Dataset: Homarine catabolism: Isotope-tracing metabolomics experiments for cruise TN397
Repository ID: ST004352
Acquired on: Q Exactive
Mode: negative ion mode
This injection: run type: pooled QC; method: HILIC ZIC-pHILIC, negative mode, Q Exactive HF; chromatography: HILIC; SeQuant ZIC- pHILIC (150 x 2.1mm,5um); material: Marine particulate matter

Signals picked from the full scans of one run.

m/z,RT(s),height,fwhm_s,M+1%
61.115,894,5.1e5,33,-
61.001,895,1.1e6,11,-
106.040,896,1.0e7,4,-
107.035,896,2.7e6,6,-
132.056,896,1.3e6,6,-
61.017,896,9.5e5,10,-
120.056,896,7.4e5,6,-
61.995,897,1.0e7,50,-
136.939,898,2.0e6,34,16
62.996,899,7.2e6,842,-
61.017,899,1.1e6,22,-
152.917,902,6.0e5,34,-
90.970,906,1.1e6,10,-
136.051,907,5.8e5,13,-
61.987,908,1.7e6,11,-
91.029,908,1.6e6,24,6
82.029,908,6.7e5,14,-
105.045,908,5.7e5,11,-
122.035,908,5.6e5,16,-
88.987,912,1.3e6,15,-
132.056,914,1.2e6,13,8
120.056,914,6.4e5,17,8
131.036,914,6.2e5,17,7
130.040,914,5.0e5,17,-
95.024,916,4.9e5,23,-
66.009,916,4.8e5,16,-
61.017,926,8.1e5,9,-
98.966,931,9.1e5,9,-
98.966,937,9.2e5,4,-
61.017,937,8.8e5,8,-
61.017,953,8.7e5,6,-
96.959,957,2.0e6,22,-
61.017,963,5.9e5,8,-
122.035,966,5.3e5,18,-
109.040,974,2.2e6,44,-
98.966,974,1.1e6,34,-
116.928,974,6.6e5,24,-
90.009,974,5.0e5,22,-
130.040,974,5.0e5,36,-
61.017,976,6.3e5,4,-
